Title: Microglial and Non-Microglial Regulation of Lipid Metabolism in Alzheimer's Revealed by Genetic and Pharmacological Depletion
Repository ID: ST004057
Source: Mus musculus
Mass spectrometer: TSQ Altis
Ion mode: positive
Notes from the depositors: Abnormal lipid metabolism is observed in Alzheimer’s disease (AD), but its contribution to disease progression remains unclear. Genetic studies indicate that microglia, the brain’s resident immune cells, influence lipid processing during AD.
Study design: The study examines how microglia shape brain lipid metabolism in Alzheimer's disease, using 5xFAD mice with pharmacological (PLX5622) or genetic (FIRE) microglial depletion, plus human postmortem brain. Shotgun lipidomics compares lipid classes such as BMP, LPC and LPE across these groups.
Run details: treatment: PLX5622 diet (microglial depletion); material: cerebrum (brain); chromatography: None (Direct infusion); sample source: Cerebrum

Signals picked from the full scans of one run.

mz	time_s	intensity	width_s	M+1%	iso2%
970.8	14	2.8e5	23	-	-
966.2	14	2.1e5	11	-	-
998.4	14	1.8e5	10	-	-
685.8	14	1.7e5	6	-	-
964.3	15	2.3e5	15	-	-
887.9	15	2.2e5	7	-	-
933.9	15	2.0e5	24	-	-
671.9	15	1.9e5	38	-	-
676.8	15	1.9e5	9	-	-
637.0	15	1.8e5	12	-	-
922.0	16	2.3e5	32	-	-
882.7	16	1.9e5	14	-	-
936.1	17	2.1e5	10	-	-
956.1	17	1.7e5	10	-	-
921.5	18	2.3e5	6	-	-
932.3	18	2.3e5	19	-	-
927.2	18	2.1e5	22	-	-
684.7	18	1.8e5	6	-	-
957.0	18	1.6e5	4	-	-
824.2	18	4.1e5	6	-	-
858.8	18	2.6e5	12	-	-
904.1	18	2.5e5	10	-	-
923.8	18	2.5e5	19	-	-
943.5	18	2.4e5	25	-	-
978.7	18	2.2e5	31	-	-
888.4	18	2.2e5	27	-	-
990.6	18	1.9e5	6	-	-
950.7	18	1.9e5	6	-	-
880.0	18	1.5e5	10	-	-
615.9	18	1.3e5	14	-	-
618.5	19	2.9e5	14	-	-
717.1	19	2.7e5	9	-	-
951.9	19	2.5e5	28	-	-
668.3	19	2.1e5	9	-	-
666.9	19	2.1e5	7	-	-
907.0	19	2.0e5	14	-	-
871.8	19	1.9e5	8	-	-
732.9	20	3.3e5	7	-	-
615.5	20	2.4e5	30	-	-
991.1	20	2.1e5	25	-	-
906.1	20	1.8e5	8	-	-
664.7	20	1.6e5	9	-	-
637.8	20	1.5e5	6	-	-
900.8	21	2.5e5	7	-	-
689.8	21	2.3e5	10	-	-
974.7	21	2.0e5	38	-	-
635.7	21	1.8e5	7	-	-
603.0	22	2.2e5	10	-	-
670.1	22	2.1e5	5	-	-
891.2	22	2.0e5	8	-	-
913.1	22	2.0e5	10	-	-
826.3	22	3.1e5	6	-	-
966.4	22	2.1e5	3	-	-
660.1	22	1.7e5	18	-	-
931.8	22	1.5e5	6	-	-
929.1	22	1.4e5	4	-	-
633.1	23	2.9e5	8	-	-
883.7	23	2.5e5	9	-	-
613.2	23	2.3e5	17	-	-
945.4	23	2.2e5	17	-	-
882.8	23	2.2e5	17	-	-
943.9	23	2.1e5	14	-	-
678.8	23	1.8e5	12	-	-
750.7	24	1.1e6	26	-	-
726.1	24	4.1e5	6	-	-
729.0	24	2.9e5	9	-	-
970.3	24	2.8e5	57	-	-
667.2	24	2.6e5	15	-	-
960.4	24	2.3e5	22	91	-
911.8	24	2.3e5	38	-	-
894.1	24	2.3e5	18	-	-
986.9	24	2.1e5	11	-	-
976.0	24	2.0e5	21	-	-
606.1	24	1.9e5	11	-	-
649.7	24	1.4e5	6	-	-
822.3	25	6.2e5	9	-	-
717.9	25	3.2e5	23	-	-
867.1	25	2.9e5	7	-	-
647.5	25	2.9e5	24	-	-
888.7	25	2.6e5	38	83	-
958.4	25	2.4e5	11	-	-
662.5	25	2.3e5	19	-	-
963.8	25	2.3e5	20	-	-
953.3	25	2.0e5	6	-	-
626.4	25	1.5e5	57	-	-
896.7	26	3.5e5	21	-	-
929.5	26	2.6e5	18	-	-
927.6	26	2.5e5	27	-	-
922.7	26	2.2e5	37	-	-
703.2	26	2.2e5	12	-	-
985.5	26	2.2e5	50	99	-
948.2	26	2.1e5	18	-	-
603.9	26	2.0e5	12	-	-
636.0	26	1.5e5	8	-	-
641.3	26	2.5e5	23	-	-
962.0	26	2.0e5	9	-	-
620.0	26	1.7e5	10	-	-
884.3	27	3.0e5	14	-	-
916.5	27	2.4e5	19	-	-
686.6	27	2.3e5	53	-	-
